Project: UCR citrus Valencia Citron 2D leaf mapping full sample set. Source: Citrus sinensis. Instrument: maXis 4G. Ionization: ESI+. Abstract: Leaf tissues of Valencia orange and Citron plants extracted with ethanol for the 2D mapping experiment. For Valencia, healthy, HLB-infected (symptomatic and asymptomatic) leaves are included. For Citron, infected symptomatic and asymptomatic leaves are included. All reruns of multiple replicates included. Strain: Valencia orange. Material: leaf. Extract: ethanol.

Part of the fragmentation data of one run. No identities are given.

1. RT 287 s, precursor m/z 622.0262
strong (>30%): 622.0292
medium (5-30%): 112.0885 113.9439 182.9764 223.9390 287.9521 308.9633 362.4321 362.8146 399.3855 477.9922 491.8342 541.0197 553.4905

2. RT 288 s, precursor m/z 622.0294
strong (>30%): 622.0333
medium (5-30%): 86.0966 163.1090 196.0934 247.0058 248.9196 265.9420 269.9379 399.6746 453.2593 477.0008 484.8349 558.0049 559.0208

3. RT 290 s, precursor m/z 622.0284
strong (>30%): 622.0306
medium (5-30%): 210.9221 223.9406 254.9210 286.9397 304.1066 309.9262 327.1146 351.9577 366.4056 393.9903 409.0806 463.0118 600.4981

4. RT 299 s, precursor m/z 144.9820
strong (>30%): 121.9658 131.9633 144.9808
medium (5-30%): 84.9631 99.0467 103.9552 123.9612 133.9604
weak (<5%): 122.9663

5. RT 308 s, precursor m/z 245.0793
strong (>30%): 245.0806
medium (5-30%): 105.0269 137.0230 144.0435 153.1258 162.0711 182.9707 188.0037 192.0890 204.0150 209.9364 213.0894 215.8927 231.9612

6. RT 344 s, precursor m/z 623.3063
strong (>30%): 323.1469
medium (5-30%): 324.1530
weak (<5%): 184.0941 256.9304 277.8806 325.1437 326.1493 481.0352

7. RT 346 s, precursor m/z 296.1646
strong (>30%): 131.0496 135.0804 296.1666
medium (5-30%): 90.9726 135.1057 140.9875 161.0065 166.1213 188.1083 238.0457 251.9103 254.8478 271.8409 293.2131

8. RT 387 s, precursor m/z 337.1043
strong (>30%): 337.1038
medium (5-30%): 95.9765 109.0921 119.0298 269.9644 272.9605 277.1795 278.1403 279.0333 287.0186 290.9166 290.9653 335.1396 335.2133

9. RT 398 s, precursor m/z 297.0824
strong (>30%): 207.0275 217.9965 225.2423 248.9886 265.0250 266.9969 281.0512 283.0260
medium (5-30%): 161.9914 194.9060 225.0506 227.0260 229.0096 284.0346

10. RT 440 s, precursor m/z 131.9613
strong (>30%): 121.9639 131.9624
medium (5-30%): 107.9522 113.9666 123.9642

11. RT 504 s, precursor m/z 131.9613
strong (>30%): 121.9663 131.9609
medium (5-30%): 103.9423 105.9433 122.9676 123.9654 125.9528

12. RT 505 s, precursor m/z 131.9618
strong (>30%): 121.9669 131.9609
medium (5-30%): 103.9494 105.9461 117.9380 118.9188 123.9652 127.9584
weak (<5%): 98.9509

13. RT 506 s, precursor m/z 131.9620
strong (>30%): 121.9652 131.9606
medium (5-30%): 86.0968 103.9463 104.0080 107.9456 122.9654 123.9483 124.9655
weak (<5%): 119.9419 123.9641

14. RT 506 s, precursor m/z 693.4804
strong (>30%): 693.4784
weak (<5%): 162.1326 173.1277 192.9653 200.8549 216.1042 253.0839 272.0743 431.8977 448.8929 473.7482 596.8285 626.0135 670.9810

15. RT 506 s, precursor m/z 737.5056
strong (>30%): 737.5046
medium (5-30%): 141.9744 174.0818 306.2567 345.0905 424.8378 451.2622 472.8288 475.7155 520.1589 580.6213 629.9910 714.0894
weak (<5%): 370.1090

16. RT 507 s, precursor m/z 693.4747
strong (>30%): 693.4787
medium (5-30%): 155.0612 177.0545 210.9555 274.9413 379.3057 389.1693 417.1609 449.2319 507.4163 555.1430 647.8248 663.7142 691.4227

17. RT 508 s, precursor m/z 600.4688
strong (>30%): 85.1007 133.0850 600.4731
medium (5-30%): 175.1581 177.1255 221.1388 257.2341 329.9247 357.2245 526.6594 535.9967 578.2154 583.4570 591.9152

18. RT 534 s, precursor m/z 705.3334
strong (>30%): 608.2616 609.2632
medium (5-30%): 433.2074 447.2189 448.2263 475.2131 535.2466 548.2487 607.2303 610.2737
weak (<5%): 403.1911 417.1292 419.2200 506.1961

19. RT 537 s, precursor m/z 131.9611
strong (>30%): 121.9649 131.9615
medium (5-30%): 103.9468
weak (<5%): 82.9209 107.9416 117.9347 118.0278

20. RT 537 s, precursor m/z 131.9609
strong (>30%): 121.9659 131.9620
weak (<5%): 105.9493 107.9433

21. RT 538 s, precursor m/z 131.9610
strong (>30%): 121.9668 131.9613
medium (5-30%): 93.0554 97.0215 103.9482 107.9416 123.9604
weak (<5%): 121.9371

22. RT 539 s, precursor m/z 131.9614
strong (>30%): 121.9663 131.9626
medium (5-30%): 107.9428 110.9318
weak (<5%): 108.9372

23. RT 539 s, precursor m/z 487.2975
strong (>30%): 263.0440 319.1123 375.1724 431.2342 487.3014
medium (5-30%): 115.0460 212.0964 263.0700 266.0115 283.0234 320.1080 335.1143 376.1741 432.2467

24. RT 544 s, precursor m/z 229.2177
strong (>30%): 229.2179
medium (5-30%): 83.0117 89.0582 97.0635 103.0753 117.1020 159.1383 167.9736 194.1433 205.1431 209.1854 212.1506
weak (<5%): 115.0795 167.1437

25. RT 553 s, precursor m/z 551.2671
strong (>30%): 551.2701
medium (5-30%): 251.0783 299.9296 314.1367 410.2299 421.2416 422.2438 435.2250 443.2479 451.2572 521.2440 528.0021 533.2516 549.2537

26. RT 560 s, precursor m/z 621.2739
strong (>30%): 621.2740
medium (5-30%): 433.2021 461.2012 547.2331
weak (<5%): 403.1507 419.1922 432.1948 448.2209 475.2131 519.2396 520.2403 521.2567 549.2437 593.2823

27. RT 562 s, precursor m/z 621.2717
strong (>30%): 621.2771
medium (5-30%): 90.9760 268.9884 287.1116 418.1765 420.1989 433.1958 475.2151 478.2343 493.2550 521.2512 547.2335 549.2466 593.2795

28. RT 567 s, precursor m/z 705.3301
strong (>30%): 608.2613 609.2691
medium (5-30%): 223.1245 251.0851 433.2081 440.1675 447.2114 448.2099 475.2087 535.2375 535.3520 547.2444 565.2471 610.2707

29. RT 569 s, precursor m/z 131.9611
strong (>30%): 121.9662 131.9608
medium (5-30%): 107.9406
weak (<5%): 109.9388

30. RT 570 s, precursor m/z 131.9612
strong (>30%): 121.9657 131.9638
medium (5-30%): 80.9336 86.0938 123.9617
weak (<5%): 89.9325 97.0228 105.9375 117.9382

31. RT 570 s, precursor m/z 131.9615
strong (>30%): 121.9658 131.9613
medium (5-30%): 123.9630
weak (<5%): 97.0148 103.9472

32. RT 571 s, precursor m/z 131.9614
strong (>30%): 121.9663 131.9619
medium (5-30%): 123.9638
weak (<5%): 120.8912 130.0199

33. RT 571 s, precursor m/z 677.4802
strong (>30%): 677.4816
weak (<5%): 192.9848 308.9778 349.1697 365.0885 382.8848 387.3839 387.8067 449.5146 472.0499 481.8524 552.0549 659.9631 672.9516

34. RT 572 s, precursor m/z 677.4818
strong (>30%): 677.4821
weak (<5%): 177.0605 213.0553 353.1999 395.2071 437.8363 456.7468 460.0754 471.5650 478.0883 484.6617 580.9385 590.0092 673.5269

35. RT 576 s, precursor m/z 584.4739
strong (>30%): 218.9403 229.1650 265.1395 285.2835 286.9316 462.7774 567.4547
medium (5-30%): 89.0573 117.9948 195.0632 371.2318 486.3305 567.8946 568.4786

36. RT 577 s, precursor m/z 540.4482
strong (>30%): 523.4278
medium (5-30%): 89.0549 133.0841 224.9969 249.9278 280.9770 285.2888 297.9396 323.1370 327.2019 403.8957 520.9651 523.3618 524.4261

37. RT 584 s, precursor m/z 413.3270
strong (>30%): 413.3246
medium (5-30%): 166.9735 169.0452 254.0096 287.1933 299.8377 300.8476 302.9015 328.8098 369.3001
weak (<5%): 216.9453

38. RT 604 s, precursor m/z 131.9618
strong (>30%): 121.9659 131.9621
medium (5-30%): 122.9691 123.9640
weak (<5%): 80.9317 120.9582 123.9901

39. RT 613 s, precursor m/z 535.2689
strong (>30%): 535.2710
medium (5-30%): 404.2003 419.2185 420.2286 447.2170 507.2729
weak (<5%): 389.1792 407.2096 433.2050 434.2501 435.2576 436.2612 448.2249 506.2287

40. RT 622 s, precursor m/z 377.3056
strong (>30%): 121.1025 123.0832 123.1101 123.9625 161.0168 171.0011 175.9713 179.1450 200.0075 200.9774 208.9737 303.2339 321.2389 354.2026

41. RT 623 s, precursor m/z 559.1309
strong (>30%): 559.1279
medium (5-30%): 143.9582 162.9655 179.1428 215.0000 227.0212 314.1225 321.2105 337.1952 355.0367 364.2568 371.0901 372.1051 372.8684

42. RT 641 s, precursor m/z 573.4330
strong (>30%): 573.4342
weak (<5%): 203.9092 364.9825 431.9779 462.2180 504.2481 507.0996 511.0891 529.1241 552.3987 558.7281 569.4737 570.4960 571.1075

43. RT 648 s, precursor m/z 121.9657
strong (>30%): 121.9655
medium (5-30%): 103.9467

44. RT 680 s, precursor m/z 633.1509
strong (>30%): 633.1518
medium (5-30%): 109.0769 145.0280 147.0583 162.9056 209.9946 210.9939 221.1108 222.0809 266.9998 313.1778 357.0522 372.1000 373.0957

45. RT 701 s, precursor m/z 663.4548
strong (>30%): 327.0786 439.2101 495.2649 551.3277 663.4535
medium (5-30%): 328.1782 334.0152 383.1388 440.2161 496.2719 496.3080 552.3343 607.3784 661.4498

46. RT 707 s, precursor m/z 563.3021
strong (>30%): 563.3025
medium (5-30%): 419.2208 433.1997 447.2174
weak (<5%): 405.2135 406.2222 420.2288 434.2029 434.2408 435.2634 448.2146 461.2224 535.2766 536.2975

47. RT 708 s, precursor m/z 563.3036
strong (>30%): 563.3029
medium (5-30%): 419.2238 433.2207 433.2558 435.2773 447.2136 461.2375 535.2645
weak (<5%): 405.2230 420.2277 436.2575 448.2413 449.2404 507.2813

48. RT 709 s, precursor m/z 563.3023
strong (>30%): 563.3009
medium (5-30%): 404.1903 415.8397 433.2016 435.2452 448.2558 461.2358 535.2682
weak (<5%): 162.9118 190.9093 418.2086 450.2537 507.2838 530.4512

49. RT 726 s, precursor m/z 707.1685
strong (>30%): 707.1699
medium (5-30%): 371.1040
weak (<5%): 195.9941 220.1207 222.0801 237.0840 282.0587 345.0021 355.0671 357.0710 358.0808 445.1318 596.7822 691.4413

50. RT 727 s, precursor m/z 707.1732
strong (>30%): 707.1695
medium (5-30%): 357.0779 373.0988
weak (<5%): 116.0806 222.9149 227.1844 292.3016 359.0615 361.0101 371.1075 372.1111 375.0842 575.7444 695.3869

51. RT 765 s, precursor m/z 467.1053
strong (>30%): 467.1052
weak (<5%): 164.0846 177.1063 190.9047 207.1104 209.1224 299.1239 319.1195 319.2296 363.8660 364.9300 401.8749 420.2921 465.1107

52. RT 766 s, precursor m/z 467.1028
strong (>30%): 467.1021
weak (<5%): 80.9465 167.0538 191.9035 216.0030 226.0439 233.0339 277.1559 299.0700 361.0263 431.0828 432.0871 445.0918 465.1045

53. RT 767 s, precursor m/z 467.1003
strong (>30%): 467.1024
weak (<5%): 152.9677 190.9016 195.9119 208.0326 215.9991 284.8184 311.1555 397.9292 435.0565 447.1255 456.5016 457.3451 465.3949

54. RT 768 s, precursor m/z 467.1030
strong (>30%): 467.1032
weak (<5%): 181.0870 216.0022 266.1145 411.0988 425.3526 429.0822 430.0906 445.1176 446.1188 447.1097 448.1203 458.3688 465.2454

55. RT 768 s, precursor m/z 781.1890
strong (>30%): 779.4838 781.1887
medium (5-30%): 192.0052 227.0801 265.0178 297.0983 298.0735 301.0657 341.2112 467.3853 474.8667 654.4820 655.5347 778.4906

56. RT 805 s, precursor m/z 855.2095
strong (>30%): 855.2054
medium (5-30%): 209.0248 223.0666 227.0514 281.0519 285.0065 299.0611 355.0759 371.0985 372.1083 373.0981 429.0765 431.0912 446.1215

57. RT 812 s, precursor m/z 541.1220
strong (>30%): 541.1185
medium (5-30%): 151.0380 196.1089 300.0640 301.0577 505.1141 521.1266 538.1512
weak (<5%): 225.0632 283.0484 417.0346 506.1061 539.1713 539.2884

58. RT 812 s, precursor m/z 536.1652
strong (>30%): 149.0432 281.0509 282.0536 299.0651 415.0359 503.0972
medium (5-30%): 167.0581 221.0849 300.0420 300.0623 326.9636 344.9748 345.9792 519.1439

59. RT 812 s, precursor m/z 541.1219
strong (>30%): 541.1215
medium (5-30%): 299.0663 301.0623
weak (<5%): 281.0519 283.0476 300.0640 361.0267 505.1084 505.1410 506.1100 521.1422 523.1310 538.1650 539.2853

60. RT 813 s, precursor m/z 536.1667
strong (>30%): 149.0448 281.0542 299.0616
medium (5-30%): 167.0563 282.0500 283.0311 301.0563 326.9664 344.9802 415.0340 503.1106 519.1341 520.1411 536.1703

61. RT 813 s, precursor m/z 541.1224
strong (>30%): 541.1237
medium (5-30%): 301.0597
weak (<5%): 281.0504 282.0542 283.0543 299.0637 417.0356 505.1071 506.1090 521.1404 522.1411 523.1374 538.1677 539.1638

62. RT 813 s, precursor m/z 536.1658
strong (>30%): 281.0514 299.0621 503.1149 519.1371
medium (5-30%): 147.0630 149.0442 223.0631 265.0172 282.0496 300.0638 326.9688 344.9760 415.0352 504.1109

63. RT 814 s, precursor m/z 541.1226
strong (>30%): 541.1219
medium (5-30%): 538.1624
weak (<5%): 299.0587 300.0651 301.0645 302.0593 327.9630 417.0274 505.1075 506.1094 521.1445 522.1400 523.1405 539.1606

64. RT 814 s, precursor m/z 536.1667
strong (>30%): 149.0466 281.0516 299.0645 503.1097
medium (5-30%): 167.0534 221.0861 282.0548 300.0624 326.9650 344.9757 345.9754 415.0336 519.1390 536.1696

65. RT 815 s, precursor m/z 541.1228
strong (>30%): 541.1223
medium (5-30%): 299.0609 301.0594 505.1127
weak (<5%): 91.0559 282.2791 283.0534 300.0961 417.0237 506.1107 521.1586 522.1326 523.1365 538.1671

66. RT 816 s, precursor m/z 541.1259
strong (>30%): 541.1215
medium (5-30%): 197.0810 253.1055 281.0590 311.1100 323.1438 349.1887 393.2916 417.0445 505.1081 506.0978 521.1536 538.5775 539.2393

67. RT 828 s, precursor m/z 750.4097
strong (>30%): 709.3851 710.3823 711.3824
medium (5-30%): 251.0853 331.1473 638.2839 677.3128 693.3489 694.3578 712.3878 713.3940
weak (<5%): 219.0893 487.1866 709.2552

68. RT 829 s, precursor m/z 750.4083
strong (>30%): 709.3817 710.3901 711.3820
medium (5-30%): 317.0321 487.1881 693.3508 695.3529 712.3867
weak (<5%): 331.1450 431.1173 471.1328 631.4341 653.3147 713.3907

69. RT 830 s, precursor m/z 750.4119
strong (>30%): 709.3834 710.3864 711.3833
medium (5-30%): 693.3503 694.3445 712.3912
weak (<5%): 713.3818

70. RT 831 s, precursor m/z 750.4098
strong (>30%): 709.3823 710.3889 711.3815
medium (5-30%): 693.3503 712.3840
weak (<5%): 694.3527 695.3422 696.3528

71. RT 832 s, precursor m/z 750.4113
strong (>30%): 709.3832 710.3845 711.3842
medium (5-30%): 693.3546 712.3859
weak (<5%): 219.0969 331.1517 695.3509 713.3864

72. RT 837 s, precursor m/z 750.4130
strong (>30%): 709.3860
medium (5-30%): 471.1509 693.3420 693.3672 694.3190 694.3541 695.3504 710.3845 711.3870 712.3817
weak (<5%): 253.0741 507.2061 653.3126 713.3901

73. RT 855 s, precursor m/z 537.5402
strong (>30%): 282.2811 537.5392
medium (5-30%): 281.2941 283.2829 299.3035
weak (<5%): 284.2904 299.0602 300.3042

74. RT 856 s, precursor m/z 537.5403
strong (>30%): 282.2805 537.5403
medium (5-30%): 281.2960 283.2848 299.3100 300.3135

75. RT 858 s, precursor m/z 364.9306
strong (>30%): 364.9289
medium (5-30%): 80.9480 125.0176 137.0558 152.9626 198.9962 237.9786 318.7539 321.8936 324.9691 327.1502 331.1232 345.9138 363.2501

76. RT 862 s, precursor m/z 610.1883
strong (>30%): 355.0723 356.0727 610.1890
medium (5-30%): 147.0681 149.0455 221.0874 239.0951 266.9987 281.0525 285.0099 299.0634 357.0676 371.1044 415.0399

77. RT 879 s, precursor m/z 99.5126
strong (>30%): 79.0001 88.0038 97.0110
medium (5-30%): 89.0004 98.0032

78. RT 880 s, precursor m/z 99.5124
strong (>30%): 88.0043 89.0016 97.0096
medium (5-30%): 74.9374 78.9976 79.9985 92.9463 93.0026 98.0025
weak (<5%): 97.1150

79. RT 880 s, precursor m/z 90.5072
strong (>30%): 78.9992 88.0047
medium (5-30%): 79.9968 83.9958 89.0020
weak (<5%): 78.0006 87.0070

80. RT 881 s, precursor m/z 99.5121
strong (>30%): 78.9988 88.0047 89.0019 97.0078 98.0051
medium (5-30%): 82.9269 83.9963 84.0104 87.0053 88.0250 90.9458

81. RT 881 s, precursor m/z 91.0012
strong (>30%): 88.0044
medium (5-30%): 78.9977 79.9972 89.0025
weak (<5%): 83.9964

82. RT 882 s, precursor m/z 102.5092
strong (>30%): 79.0179 88.0232 91.0008
medium (5-30%): 81.9957 84.0048 85.9917 92.0009 92.9276 93.0025 95.0031 97.0303 100.0055
weak (<5%): 100.9874

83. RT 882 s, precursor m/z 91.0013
strong (>30%): 78.9997 88.0045
medium (5-30%): 79.9984 89.0025
weak (<5%): 85.0246 85.9891 87.9091 88.1026

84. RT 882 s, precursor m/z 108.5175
strong (>30%): 87.0045
medium (5-30%): 77.0007 80.9299 81.9986 95.0319 96.0078 98.0115 98.9480 99.9483
weak (<5%): 86.0029

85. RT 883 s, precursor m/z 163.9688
strong (>30%): 119.9772 131.9609 163.9688
medium (5-30%): 80.9489 88.0500 114.9827 121.9657 122.9460 123.9638 140.9522 142.9495 150.9462 158.9608 160.9971

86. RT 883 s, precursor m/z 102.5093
strong (>30%): 79.0172 88.0235
medium (5-30%): 85.0126 91.0018 92.0016 97.0277
weak (<5%): 94.9853 100.0013

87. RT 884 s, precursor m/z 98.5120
strong (>30%): 87.0047 88.0039 96.0067
medium (5-30%): 77.9964 89.9630 90.9469

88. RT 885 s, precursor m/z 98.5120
strong (>30%): 77.9989 87.0044 96.0095
medium (5-30%): 79.0017 83.0000 86.0105 88.0042 89.9377 90.9481 95.0313 97.0085

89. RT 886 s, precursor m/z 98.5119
strong (>30%): 77.9993 87.0042 96.0076
medium (5-30%): 89.9429 97.0098

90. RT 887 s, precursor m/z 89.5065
strong (>30%): 77.9981 87.0040
medium (5-30%): 86.0069 88.0047

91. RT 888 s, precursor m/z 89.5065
strong (>30%): 87.0042
medium (5-30%): 77.9986 82.9954 86.0054 88.0060
weak (<5%): 78.9982
